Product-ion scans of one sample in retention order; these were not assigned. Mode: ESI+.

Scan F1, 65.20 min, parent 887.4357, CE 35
602.3713, 76 / 636.4536, 156 / 707.3740, 92 / 725.3358, 999 / 749.3856, 35 / 833.3770, 46 / 851.3554, 41

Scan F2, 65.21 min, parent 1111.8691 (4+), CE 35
535.2247, 28 / 592.1665, 37 / 639.6264, 25 / 648.3839, 126 / 672.8950, 27 / 696.2106, 34 / 704.8587, 276 / 705.5402, 73 / 809.7887, 37 / 859.3967, 41 / 1012.8485, 166 / 1050.5659, 62 / 1295.7313, 29 / 1363.9764, 116 / 1364.8712, 35 / 1408.8418, 70 / 1517.9530, 41 / 1518.9879, 999 / 1575.6304, 61

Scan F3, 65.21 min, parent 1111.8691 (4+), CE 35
591.9321, 73 / 639.6676, 44 / 648.4013, 225 / 695.9983, 52 / 705.0405, 352 / 706.0326, 41 / 859.7062, 77 / 1013.2927, 253 / 1051.0396, 75 / 1182.4880, 27 / 1295.7012, 23 / 1364.1503, 43 / 1364.9252, 99 / 1408.6327, 102 / 1409.6530, 66 / 1414.0790, 22 / 1519.0903, 999 / 1519.9125, 717 / 1576.3146, 66 / 1576.9911, 22

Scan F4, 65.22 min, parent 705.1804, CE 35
459.2983, 154 / 483.9577, 125 / 492.2728, 153 / 512.4711, 199 / 516.4751, 185 / 533.5751, 256 / 541.0222, 126 / 557.9666, 148 / 563.5948, 126 / 565.2955, 220 / 573.2758, 295 / 590.6606, 169 / 619.4889, 175 / 625.4204, 207 / 638.6270, 378 / 646.0433, 316 / 648.5506, 304 / 667.5049, 148 / 677.5794, 126 / 682.7613, 206 / 686.4702, 462 / 687.3594, 999

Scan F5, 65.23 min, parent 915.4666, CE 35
630.4235, 94 / 664.4421, 146 / 718.3930, 30 / 735.3141, 110 / 753.3773, 999 / 777.4147, 30 / 795.4031, 25 / 861.3094, 59 / 879.4999, 42 / 897.3333, 32

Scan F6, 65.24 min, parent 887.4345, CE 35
603.2645, 86 / 636.3223, 57 / 637.4581, 152 / 691.1452, 23 / 707.4518, 22 / 708.3281, 103 / 725.5644, 297 / 726.3159, 999 / 750.3721, 36 / 834.5082, 61 / 852.4363, 61 / 870.3502, 36

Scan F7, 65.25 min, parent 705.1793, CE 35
339.9639, 280 / 470.2652, 271 / 478.3029, 241 / 525.5892, 592 / 541.3430, 357 / 542.5263, 616 / 572.8593, 543 / 590.8461, 579 / 591.6343, 189 / 594.9174, 386 / 613.3540, 435 / 638.6252, 220 / 639.9855, 999 / 644.3846, 292 / 645.1901, 210 / 647.6682, 611 / 660.2973, 189 / 668.5984, 394 / 686.5477, 373 / 687.3098, 348 / 690.9545, 470 / 696.5279, 555

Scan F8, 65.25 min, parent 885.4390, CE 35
602.3981, 80 / 634.3135, 142 / 688.2708, 20 / 705.3560, 97 / 723.3886, 999 / 747.3058, 42 / 831.3965, 51 / 849.3034, 38 / 867.2942, 28

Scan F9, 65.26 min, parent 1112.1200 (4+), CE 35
591.7850, 52 / 633.9913, 49 / 639.4891, 39 / 648.2920, 209 / 695.9046, 53 / 704.8934, 551 / 834.0172, 45 / 859.4310, 68 / 907.3386, 38 / 1012.5836, 273 / 1036.0012, 68 / 1050.3398, 42 / 1051.0109, 33 / 1069.2139, 37 / 1295.6461, 63 / 1363.5476, 194 / 1408.6298, 108 / 1413.3759, 53 / 1518.1565, 650 / 1518.9408, 999 / 1575.8729, 47 / 1632.0247, 43

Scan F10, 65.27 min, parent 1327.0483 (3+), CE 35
624.0644, 110 / 771.0485, 183 / 1036.2322, 123 / 1356.7646, 434 / 1357.7217, 686 / 1370.4321, 239 / 1371.3326, 272 / 1406.4569, 331 / 1407.4106, 259 / 1420.6437, 214 / 1462.3918, 144 / 1463.2571, 762 / 1464.1340, 640 / 1476.4158, 200 / 1477.5201, 326 / 1604.1115, 370 / 1605.0441, 999 / 1605.9857, 508 / 1617.9062, 188 / 1618.6405, 270 / 1619.2528, 208 / 1619.9623, 130

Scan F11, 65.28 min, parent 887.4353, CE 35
603.4139, 81 / 636.5621, 33 / 637.4352, 148 / 707.4467, 22 / 708.3273, 128 / 725.2677, 185 / 726.4150, 999 / 750.4541, 37 / 768.3214, 25 / 834.3972, 67 / 852.5649, 64 / 870.3026, 38

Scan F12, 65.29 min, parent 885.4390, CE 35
602.3459, 93 / 634.3731, 148 / 705.4365, 94 / 723.3547, 999 / 765.4741, 26 / 813.4766, 36 / 831.4560, 65 / 849.4341, 32 / 867.2521, 44

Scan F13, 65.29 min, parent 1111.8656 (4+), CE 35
583.0593, 37 / 592.0618, 113 / 648.2660, 157 / 648.9865, 76 / 696.2714, 117 / 704.8014, 441 / 705.5330, 84 / 736.9303, 40 / 810.6334, 35 / 943.5642, 35 / 1012.5494, 196 / 1013.4541, 69 / 1050.5740, 73 / 1182.4470, 34 / 1363.6919, 71 / 1364.5193, 115 / 1408.7821, 114 / 1486.4561, 50 / 1509.7352, 53 / 1518.3826, 999 / 1519.0376, 323 / 1575.0089, 115

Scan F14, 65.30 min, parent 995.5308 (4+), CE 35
728.6584, 409 / 776.0031, 186 / 905.4003, 286 / 908.7941, 230 / 909.8167, 238 / 922.3940, 200 / 938.6536, 337 / 976.1033, 550 / 977.8191, 194 / 980.0168, 347 / 1008.8947, 215 / 1069.3867, 313 / 1070.2297, 198 / 1081.7417, 999 / 1117.3499, 197 / 1130.9131, 549 / 1157.6531, 346 / 1175.0405, 195 / 1201.7417, 295 / 1202.6821, 233 / 1217.5295, 320 / 1371.6075, 259

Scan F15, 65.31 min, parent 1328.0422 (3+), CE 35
771.0125, 102 / 1119.6714, 85 / 1167.2812, 70 / 1202.8643, 105 / 1356.6780, 225 / 1357.5289, 507 / 1358.3833, 192 / 1370.5491, 223 / 1371.4839, 171 / 1406.7800, 319 / 1420.0060, 75 / 1421.1510, 91 / 1463.1096, 550 / 1464.0551, 297 / 1476.4872, 141 / 1477.4086, 178 / 1557.0145, 72 / 1604.3998, 472 / 1605.4467, 999 / 1618.2017, 271 / 1619.1080, 421 / 1678.8827, 72

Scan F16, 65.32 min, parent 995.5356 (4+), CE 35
775.0355, 148 / 809.9210, 154 / 859.3965, 277 / 860.8370, 287 / 908.9680, 212 / 909.8436, 537 / 914.5178, 245 / 938.4175, 146 / 976.1307, 160 / 991.2568, 146 / 1070.3472, 437 / 1081.0908, 343 / 1081.8104, 999 / 1082.6333, 590 / 1120.0710, 159 / 1131.1342, 452 / 1132.1389, 397 / 1157.8013, 572 / 1215.2639, 331 / 1217.0601, 318 / 1240.4636, 235 / 1358.7887, 146

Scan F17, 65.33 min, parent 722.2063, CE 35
230.8129, 57 / 271.1209, 53 / 301.2918, 54 / 302.1600, 50 / 332.0463, 45 / 401.4217, 41 / 436.3142, 134 / 463.3693, 61 / 471.4092, 104 / 497.5273, 43 / 530.1570, 57 / 541.0320, 999 / 560.5392, 61 / 572.8098, 93 / 576.4481, 47 / 623.5142, 106 / 631.8801, 71 / 679.0675, 68 / 687.3948, 64 / 689.0029, 50 / 690.2026, 93 / 704.4133, 128

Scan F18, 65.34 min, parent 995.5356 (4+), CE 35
774.4399, 297 / 860.3973, 378 / 910.2642, 277 / 910.9357, 580 / 914.0402, 350 / 976.0322, 308 / 977.1069, 338 / 1007.6086, 539 / 1008.9851, 301 / 1068.0623, 581 / 1070.6001, 743 / 1081.7394, 946 / 1119.4977, 474 / 1131.1071, 999 / 1157.7555, 430 / 1174.5112, 387 / 1203.2815, 282 / 1215.2870, 600 / 1216.2959, 296 / 1266.3894, 325 / 1357.2875, 319 / 1358.1688, 341

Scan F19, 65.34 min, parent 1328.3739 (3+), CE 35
771.1079, 153 / 1036.1827, 129 / 1202.9536, 120 / 1356.8771, 437 / 1357.8571, 987 / 1358.8643, 155 / 1371.2374, 489 / 1372.2903, 123 / 1406.9514, 477 / 1407.8273, 240 / 1420.5880, 133 / 1462.8436, 246 / 1463.6429, 939 / 1464.5071, 552 / 1476.7018, 224 / 1477.7213, 223 / 1604.2208, 234 / 1604.9924, 999 / 1605.9480, 891 / 1618.2865, 280 / 1619.3085, 454 / 1736.6267, 115

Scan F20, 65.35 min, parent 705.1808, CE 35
271.1140, 488 / 327.1671, 355 / 395.3043, 396 / 457.4550, 339 / 480.4020, 419 / 492.4453, 534 / 515.6862, 551 / 526.1550, 345 / 543.2947, 967 / 571.4665, 415 / 576.6457, 411 / 595.9277, 986 / 630.9649, 580 / 637.7112, 517 / 639.3917, 397 / 646.1129, 866 / 658.0630, 448 / 668.4727, 396 / 673.4794, 342 / 688.1273, 999 / 688.9748, 613 / 697.5968, 612

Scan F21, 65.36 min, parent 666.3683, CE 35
233.0995, 129 / 272.0930, 153 / 297.0854, 151 / 307.3846, 242 / 321.2451, 130 / 335.3194, 124 / 385.3232, 129 / 468.9485, 829 / 486.7607, 146 / 504.0224, 187 / 525.8788, 134 / 534.4655, 133 / 564.5170, 203 / 583.6425, 168 / 620.0908, 131 / 631.1782, 441 / 642.4861, 152 / 647.0655, 160 / 648.3971, 999 / 649.3387, 150 / 652.2566, 119 / 657.9737, 166

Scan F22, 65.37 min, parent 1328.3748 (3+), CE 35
771.1218, 97 / 773.1461, 114 / 1036.0918, 85 / 1119.5913, 111 / 1356.5415, 120 / 1357.4475, 530 / 1358.4282, 391 / 1370.4554, 102 / 1371.3872, 275 / 1406.8074, 172 / 1407.6370, 324 / 1421.1439, 91 / 1462.9222, 422 / 1463.7528, 583 / 1464.4064, 328 / 1476.6968, 133 / 1477.5758, 226 / 1605.0282, 999 / 1606.1353, 584 / 1618.2277, 152 / 1619.1007, 311 / 1620.0258, 151

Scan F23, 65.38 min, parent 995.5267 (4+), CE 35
775.8346, 165 / 817.4712, 252 / 860.3081, 203 / 861.0027, 324 / 905.3745, 206 / 910.3868, 494 / 914.2638, 543 / 975.3921, 266 / 976.4851, 434 / 1036.4036, 184 / 1070.2838, 999 / 1071.0514, 463 / 1079.8486, 163 / 1081.9277, 650 / 1082.8213, 171 / 1130.7654, 646 / 1131.8604, 720 / 1202.9590, 172 / 1215.9575, 270 / 1217.0295, 221 / 1220.3076, 151 / 1969.4177, 219

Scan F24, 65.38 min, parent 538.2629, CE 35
269.1623, 21 / 328.2632, 30 / 356.2617, 87 / 372.2690, 22 / 374.1754, 999 / 392.3593, 40 / 520.2434, 33

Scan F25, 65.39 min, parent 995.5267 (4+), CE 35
547.6242, 214 / 720.7496, 206 / 774.9712, 338 / 814.4779, 274 / 860.5636, 239 / 879.9821, 278 / 909.4427, 219 / 910.4688, 666 / 938.4104, 787 / 976.8199, 648 / 978.3633, 235 / 1068.0410, 304 / 1070.2257, 226 / 1070.8730, 999 / 1081.9938, 217 / 1082.6909, 420 / 1157.9285, 290 / 1161.7870, 206 / 1170.1794, 224 / 1203.0273, 305 / 1216.3442, 233 / 1217.1029, 243

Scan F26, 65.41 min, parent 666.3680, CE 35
215.2023, 110 / 221.1501, 80 / 233.1349, 357 / 236.0200, 127 / 271.9948, 81 / 307.2278, 118 / 325.2670, 587 / 427.2445, 91 / 434.3856, 74 / 453.7301, 68 / 469.2197, 999 / 470.1924, 67 / 486.5092, 209 / 507.8732, 66 / 569.3047, 141 / 585.4191, 132 / 622.3935, 131 / 631.2817, 861 / 643.6425, 111 / 647.0060, 65 / 648.4190, 739 / 649.1613, 120

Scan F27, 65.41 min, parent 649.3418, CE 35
271.1627, 573 / 275.0914, 128 / 311.0512, 142 / 327.1072, 135 / 361.1099, 165 / 377.7901, 141 / 382.2043, 207 / 417.6529, 187 / 433.0541, 574 / 452.3375, 222 / 512.2051, 194 / 585.2531, 306 / 587.1867, 589 / 589.3197, 285 / 593.0466, 348 / 600.3508, 369 / 605.4444, 395 / 613.4376, 292 / 616.9351, 302 / 631.4213, 999 / 632.2638, 266 / 639.8977, 173

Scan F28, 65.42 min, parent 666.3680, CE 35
215.1617, 230 / 287.2609, 701 / 316.9160, 158 / 325.7829, 203 / 329.0903, 134 / 350.9126, 141 / 359.7406, 210 / 453.2975, 621 / 455.3130, 999 / 455.9186, 145 / 470.0798, 657 / 486.3670, 191 / 496.1311, 180 / 504.3271, 164 / 516.6866, 164 / 576.1118, 134 / 576.9633, 396 / 584.3505, 183 / 623.8624, 245 / 632.1444, 474 / 648.8113, 391 / 649.7084, 438

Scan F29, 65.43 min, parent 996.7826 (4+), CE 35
775.2687, 506 / 775.8912, 359 / 859.8652, 347 / 905.4260, 504 / 909.9474, 561 / 938.9089, 391 / 976.2334, 999 / 976.8818, 312 / 1067.5981, 384 / 1070.2878, 770 / 1071.1506, 525 / 1081.5739, 525 / 1119.0447, 681 / 1131.8818, 663 / 1158.1958, 695 / 1158.8381, 347 / 1187.7897, 469 / 1204.4915, 312 / 1206.8016, 362 / 1216.7876, 879 / 1357.8724, 317 / 1371.9885, 396

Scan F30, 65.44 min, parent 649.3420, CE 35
271.1121, 501 / 274.8597, 109 / 365.6810, 217 / 399.0569, 211 / 407.0750, 168 / 459.1265, 162 / 518.0437, 155 / 535.4338, 188 / 559.2238, 134 / 563.1834, 293 / 568.1133, 109 / 581.6119, 226 / 587.2447, 228 / 588.2926, 178 / 599.8141, 226 / 600.7743, 326 / 603.2354, 196 / 605.3950, 104 / 613.8419, 160 / 630.4957, 452 / 631.3223, 999 / 639.9942, 402

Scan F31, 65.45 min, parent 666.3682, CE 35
233.2233, 173 / 270.9738, 292 / 287.1815, 793 / 325.1399, 390 / 326.3742, 242 / 419.0956, 201 / 427.7966, 206 / 453.2322, 622 / 455.2252, 274 / 469.4217, 490 / 470.1216, 852 / 487.8419, 295 / 533.3714, 210 / 535.1597, 999 / 595.2776, 149 / 613.5184, 209 / 617.4494, 173 / 623.2514, 289 / 630.9717, 212 / 632.1686, 191 / 649.2154, 876 / 649.8367, 230

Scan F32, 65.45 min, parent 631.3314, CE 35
213.2232, 96 / 231.2752, 75 / 239.1021, 89 / 255.0986, 71 / 277.0485, 66 / 293.2342, 70 / 299.0490, 101 / 305.3188, 76 / 307.1939, 483 / 317.2507, 82 / 323.2674, 194 / 341.2460, 243 / 349.3082, 180 / 359.2403, 164 / 391.1912, 161 / 397.3231, 61 / 415.3087, 590 / 433.2933, 523 / 451.2684, 999 / 469.1582, 148 / 541.3763, 79 / 613.1453, 257

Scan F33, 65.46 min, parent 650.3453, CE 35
200.1915, 206 / 271.1356, 830 / 310.9590, 285 / 325.2933, 208 / 351.2181, 314 / 421.4179, 199 / 465.7583, 179 / 479.1970, 99 / 484.2126, 133 / 488.0236, 120 / 504.0616, 115 / 509.4384, 289 / 519.1816, 341 / 546.8310, 91 / 553.3971, 124 / 560.3705, 109 / 574.1428, 149 / 593.6839, 129 / 603.9133, 126 / 614.1506, 465 / 632.2692, 999 / 643.4096, 241

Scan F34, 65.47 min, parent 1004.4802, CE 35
592.3940, 30 / 677.3696, 40 / 694.6683, 39 / 695.3671, 442 / 767.4117, 33 / 824.4320, 174 / 842.2831, 999 / 857.2957, 73 / 986.2397, 50

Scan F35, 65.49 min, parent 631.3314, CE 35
215.2382, 182 / 231.1875, 110 / 233.1266, 205 / 239.1576, 99 / 277.1370, 100 / 305.2775, 134 / 307.2526, 498 / 317.3208, 107 / 323.2852, 286 / 341.1812, 133 / 349.1945, 306 / 359.3410, 158 / 377.2676, 128 / 379.3715, 111 / 391.1689, 154 / 403.3376, 126 / 415.2769, 720 / 433.2797, 632 / 451.3139, 999 / 469.2913, 350 / 587.3190, 103 / 613.2037, 298

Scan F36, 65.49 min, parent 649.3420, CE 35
271.1118, 611 / 307.3510, 165 / 311.2086, 119 / 426.2270, 119 / 432.7209, 313 / 467.4564, 292 / 488.7552, 172 / 569.0448, 464 / 584.1451, 303 / 585.2086, 124 / 588.3515, 272 / 593.2861, 97 / 597.1254, 138 / 597.7486, 97 / 603.3634, 92 / 604.1846, 125 / 606.2343, 125 / 614.4200, 208 / 629.9106, 165 / 632.1523, 999 / 632.8647, 178 / 641.4587, 119

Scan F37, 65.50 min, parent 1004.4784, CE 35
592.2534, 21 / 677.4794, 53 / 694.2982, 33 / 695.4384, 473 / 767.4308, 35 / 806.2585, 30 / 824.2915, 189 / 841.7106, 94 / 842.3365, 999 / 857.2570, 85 / 986.3558, 61

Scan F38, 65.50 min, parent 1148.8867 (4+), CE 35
770.3057, 122 / 770.9897, 84 / 819.9202, 87 / 827.1014, 271 / 869.8781, 72 / 876.5957, 420 / 905.0408, 153 / 925.8497, 298 / 926.5562, 150 / 961.6218, 821 / 962.5817, 113 / 1334.4347, 771 / 1335.3271, 999 / 1370.0233, 283 / 1370.9850, 341 / 1419.5785, 404 / 1420.3893, 336 / 1468.9325, 84 / 1469.5922, 272 / 1470.4347, 72 / 1525.7715, 135 / 1526.5957, 101

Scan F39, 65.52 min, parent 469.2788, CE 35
159.1003, 81 / 173.1744, 72 / 182.9321, 93 / 185.1992, 72 / 213.1506, 134 / 215.2276, 352 / 231.0988, 116 / 233.1725, 182 / 263.1277, 82 / 287.2896, 89 / 305.2116, 82 / 307.2351, 999 / 317.2054, 79 / 323.2415, 167 / 335.3134, 92 / 341.2649, 146 / 349.3033, 106 / 359.3323, 115 / 377.3191, 90 / 415.2309, 307 / 433.2960, 375 / 451.3588, 418

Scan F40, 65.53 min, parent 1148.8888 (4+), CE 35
770.3098, 121 / 771.0311, 88 / 826.8749, 156 / 827.4901, 169 / 876.4573, 333 / 877.1599, 215 / 911.8636, 94 / 925.8689, 348 / 926.4974, 226 / 961.4023, 576 / 962.0500, 368 / 1334.5111, 841 / 1335.4060, 999 / 1370.0721, 403 / 1370.8948, 326 / 1419.4730, 339 / 1420.2771, 420 / 1421.0133, 111 / 1469.0590, 168 / 1469.8815, 271 / 1525.6786, 119 / 1526.3713, 131

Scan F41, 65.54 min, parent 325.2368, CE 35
121.0424, 30 / 135.0685, 73 / 145.1160, 21 / 147.0637, 26 / 149.0865, 49 / 159.1121, 32 / 173.0796, 33 / 205.1355, 36 / 212.1422, 25 / 215.1499, 446 / 217.1977, 22 / 233.1837, 999 / 235.1906, 39 / 251.1616, 80 / 267.2178, 34 / 268.1054, 551 / 269.1959, 773 / 289.3096, 22 / 307.2658, 648

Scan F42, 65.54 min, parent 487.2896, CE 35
249.8983, 100 / 271.1130, 93 / 283.2208, 100 / 295.3047, 104 / 325.0305, 150 / 329.3111, 157 / 341.2792, 143 / 357.0564, 143 / 371.1185, 264 / 388.2836, 126 / 406.2962, 174 / 409.2493, 149 / 410.3916, 107 / 423.1569, 113 / 427.1870, 188 / 431.1434, 184 / 433.1695, 106 / 434.1284, 123 / 446.0178, 112 / 451.4178, 165 / 457.0074, 169 / 469.1529, 999

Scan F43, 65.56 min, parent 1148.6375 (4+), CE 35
714.0043, 73 / 770.7924, 128 / 820.0349, 78 / 826.8429, 251 / 827.6428, 94 / 867.3813, 86 / 876.5056, 385 / 904.9355, 86 / 911.7399, 72 / 912.6241, 80 / 926.0269, 327 / 952.4662, 88 / 961.6036, 962 / 1334.4319, 999 / 1335.3257, 534 / 1370.0804, 561 / 1370.8904, 141 / 1419.4812, 334 / 1420.2666, 320 / 1468.5826, 73 / 1469.4796, 174 / 1525.4315, 116

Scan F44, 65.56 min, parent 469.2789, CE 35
156.9122, 60 / 159.0295, 99 / 173.0760, 118 / 205.1502, 63 / 213.1573, 154 / 215.2416, 342 / 227.1124, 69 / 233.2292, 153 / 253.2349, 72 / 263.0978, 62 / 275.2009, 67 / 287.2305, 69 / 299.2085, 72 / 305.1481, 93 / 307.2834, 999 / 323.2548, 164 / 335.3370, 68 / 341.3168, 218 / 377.2813, 67 / 415.2864, 387 / 433.2769, 266 / 451.1834, 422

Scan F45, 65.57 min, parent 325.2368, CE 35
109.0334, 24 / 121.0431, 44 / 123.0266, 25 / 135.1129, 61 / 137.0298, 24 / 147.0742, 27 / 149.1706, 61 / 159.1418, 32 / 173.2139, 36 / 205.2578, 65 / 212.0938, 24 / 213.0562, 27 / 215.2246, 480 / 217.2492, 38 / 233.2426, 999 / 235.2381, 33 / 251.1858, 104 / 268.1720, 534 / 269.1790, 756 / 289.3008, 39 / 307.2121, 662

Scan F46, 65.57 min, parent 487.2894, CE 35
170.9012, 119 / 209.2015, 335 / 267.2285, 93 / 295.1490, 106 / 297.1646, 245 / 313.1901, 96 / 321.3834, 140 / 325.2636, 157 / 329.2589, 116 / 333.2283, 155 / 357.3708, 159 / 385.3326, 98 / 391.0269, 100 / 413.0883, 316 / 431.4521, 169 / 440.8572, 147 / 446.0071, 160 / 451.3813, 77 / 453.5493, 118 / 459.4376, 93 / 463.8600, 80 / 469.3764, 999

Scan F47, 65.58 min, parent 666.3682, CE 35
202.9639, 22 / 251.0129, 26 / 263.2074, 35 / 287.2740, 40 / 288.1557, 121 / 309.0784, 26 / 313.0428, 25 / 344.3139, 999 / 406.8411, 51 / 412.2378, 30 / 412.9907, 29 / 454.2885, 29 / 524.2465, 23 / 536.4492, 22 / 595.0784, 64 / 610.2823, 62 / 614.4349, 35 / 633.1643, 55 / 640.3653, 24 / 649.4460, 110 / 650.2488, 133 / 651.1039, 73

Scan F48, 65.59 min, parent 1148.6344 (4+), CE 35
713.8976, 57 / 770.4210, 192 / 826.9653, 123 / 867.6676, 69 / 876.4105, 320 / 877.1202, 159 / 904.9369, 60 / 911.9778, 61 / 926.0853, 278 / 952.6720, 51 / 961.5316, 857 / 1334.4528, 999 / 1335.1735, 457 / 1335.8698, 62 / 1369.9949, 382 / 1370.8517, 163 / 1419.5314, 298 / 1420.4666, 241 / 1469.3823, 304 / 1525.3693, 66 / 1526.2592, 137 / 1674.0253, 71

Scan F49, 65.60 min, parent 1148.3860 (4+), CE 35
770.5466, 119 / 826.9371, 194 / 876.4996, 464 / 877.1931, 70 / 905.0393, 63 / 912.0847, 112 / 916.9806, 56 / 926.1492, 639 / 938.7050, 67 / 961.5853, 999 / 1102.0306, 82 / 1137.6511, 110 / 1252.2328, 71 / 1301.3662, 66 / 1334.1991, 908 / 1334.8849, 708 / 1370.0116, 682 / 1419.0828, 310 / 1419.8317, 312 / 1468.7133, 150 / 1469.3971, 117 / 1525.4022, 97

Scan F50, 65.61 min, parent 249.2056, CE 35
100.9892, 64 / 116.9705, 118 / 133.0195, 23 / 159.1441, 20 / 172.9324, 999 / 175.0450, 97 / 188.9509, 40 / 191.0327, 23 / 192.9985, 52 / 202.9509, 51 / 207.0704, 32 / 221.1152, 30 / 231.0349, 232

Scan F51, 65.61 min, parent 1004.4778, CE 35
678.4726, 28 / 695.3854, 153 / 696.3656, 355 / 768.4873, 38 / 807.4117, 33 / 824.2095, 32 / 825.3883, 173 / 841.6698, 25 / 842.4390, 231 / 843.3451, 999 / 858.3107, 106 / 987.3538, 59

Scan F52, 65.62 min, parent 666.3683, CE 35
287.9623, 266 / 293.3528, 127 / 308.3757, 114 / 320.7592, 103 / 344.0847, 999 / 365.1424, 122 / 420.2813, 180 / 443.2030, 150 / 454.2249, 144 / 455.4692, 133 / 462.4384, 111 / 471.4267, 156 / 488.2821, 159 / 506.9753, 160 / 578.0130, 171 / 586.2301, 104 / 608.5848, 99 / 624.4330, 305 / 627.2442, 297 / 632.5860, 250 / 650.4053, 538 / 654.2286, 225

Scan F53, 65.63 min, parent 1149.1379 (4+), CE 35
713.8624, 100 / 770.6155, 293 / 827.1628, 330 / 869.4199, 110 / 876.3621, 398 / 877.1008, 190 / 905.1816, 155 / 911.8844, 130 / 912.6910, 105 / 925.8391, 428 / 926.7188, 256 / 961.3892, 493 / 962.0514, 647 / 1334.0607, 130 / 1335.0341, 999 / 1335.8003, 801 / 1370.5302, 521 / 1371.2311, 366 / 1420.3684, 767 / 1469.0856, 109 / 1469.9819, 330 / 1526.3673, 194

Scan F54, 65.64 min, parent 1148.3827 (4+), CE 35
713.8305, 38 / 735.2404, 51 / 770.5687, 142 / 818.1136, 66 / 826.9243, 152 / 876.4335, 323 / 877.1292, 39 / 905.0530, 68 / 911.8959, 42 / 925.8806, 350 / 926.5232, 50 / 961.3673, 464 / 962.1149, 119 / 1334.3096, 999 / 1335.0638, 170 / 1369.6091, 248 / 1370.3820, 252 / 1419.4900, 409 / 1420.4816, 49 / 1469.0090, 296 / 1609.0457, 87 / 1673.5524, 51

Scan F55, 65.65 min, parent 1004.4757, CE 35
677.2732, 22 / 678.3385, 37 / 695.4929, 177 / 696.3646, 379 / 768.5533, 35 / 807.3804, 36 / 824.5077, 55 / 825.4213, 117 / 842.5591, 227 / 843.4001, 999 / 858.3491, 97 / 986.9885, 54

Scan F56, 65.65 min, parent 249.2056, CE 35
100.9106, 77 / 114.9108, 307 / 116.9613, 144 / 173.0132, 999 / 174.8657, 96 / 189.0924, 35 / 193.0820, 28 / 203.0850, 40 / 221.0187, 46 / 231.0214, 180 / 232.1008, 24

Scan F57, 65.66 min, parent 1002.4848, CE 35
675.3776, 59 / 693.4044, 396 / 711.1660, 22 / 765.5289, 24 / 804.4122, 25 / 822.4087, 137 / 840.3566, 999 / 855.3157, 72 / 984.2604, 70

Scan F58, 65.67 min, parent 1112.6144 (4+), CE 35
591.7739, 44 / 639.4771, 36 / 647.4012, 25 / 648.3557, 116 / 648.9849, 45 / 695.7994, 24 / 696.6028, 46 / 704.9291, 309 / 859.5741, 58 / 1012.9365, 215 / 1013.6595, 36 / 1050.9033, 33 / 1295.5607, 26 / 1364.1077, 67 / 1364.7106, 64 / 1408.6061, 59 / 1409.8375, 48 / 1486.5898, 30 / 1518.3573, 131 / 1519.2614, 999 / 1575.9349, 36 / 1633.1554, 21

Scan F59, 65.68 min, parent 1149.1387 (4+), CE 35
770.4988, 108 / 819.8875, 53 / 827.1311, 228 / 876.5115, 313 / 877.4280, 100 / 905.2545, 72 / 911.7990, 51 / 925.9692, 371 / 926.7286, 247 / 961.4547, 429 / 962.0782, 251 / 1334.5966, 437 / 1335.4840, 999 / 1336.3549, 106 / 1369.9204, 100 / 1370.8409, 512 / 1419.6206, 120 / 1420.4948, 443 / 1469.9886, 204 / 1525.8712, 76 / 1526.8491, 60 / 1609.7565, 49

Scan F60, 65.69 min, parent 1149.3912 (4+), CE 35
714.0419, 66 / 770.6517, 180 / 826.9828, 72 / 827.6223, 175 / 876.7102, 287 / 877.7933, 53 / 904.8040, 64 / 926.1321, 252 / 927.0315, 112 / 961.4891, 251 / 962.3059, 341 / 1334.5514, 120 / 1335.6246, 999 / 1336.7465, 114 / 1370.6709, 162 / 1371.2750, 128 / 1371.8922, 128 / 1420.1534, 195 / 1420.9851, 281 / 1469.7152, 165 / 1470.5863, 283 / 1526.3285, 85

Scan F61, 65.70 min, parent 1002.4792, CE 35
675.2902, 47 / 693.4414, 376 / 711.2906, 32 / 759.2797, 21 / 822.3395, 147 / 840.3832, 999 / 855.4313, 76 / 927.4078, 27 / 984.3290, 45

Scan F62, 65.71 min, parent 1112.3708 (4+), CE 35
639.7831, 57 / 648.6101, 335 / 684.4014, 44 / 696.1375, 42 / 705.0289, 546 / 737.1382, 46 / 738.0326, 41 / 803.0321, 47 / 810.1459, 45 / 1012.7301, 302 / 1013.4982, 134 / 1295.7197, 46 / 1364.0743, 156 / 1364.9037, 99 / 1408.7277, 54 / 1409.7604, 128 / 1413.1042, 50 / 1413.9187, 45 / 1518.3698, 930 / 1519.1056, 999 / 1520.0028, 72 / 1575.4910, 132

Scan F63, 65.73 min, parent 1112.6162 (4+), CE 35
592.0800, 80 / 634.6898, 40 / 639.6158, 36 / 648.4446, 259 / 674.2816, 46 / 695.9577, 83 / 705.0137, 471 / 809.9260, 33 / 859.4421, 62 / 1012.3945, 34 / 1013.0026, 260 / 1013.6711, 53 / 1364.0601, 65 / 1364.7548, 92 / 1408.8618, 111 / 1409.7882, 58 / 1413.8668, 38 / 1518.7147, 868 / 1519.5612, 999 / 1520.7397, 33 / 1575.3264, 44 / 1576.1633, 38

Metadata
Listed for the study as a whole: Petroselinum crispum, blank sample
Mass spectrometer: LTQ-FT (Thermo Fisher Scientific)
Sample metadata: organism: Petroselinum crispum; treatment: greenhouse grown, 34S labeled; tissue: shoot; cultivar: Paramount
Study: LC-MS analysis of parsley
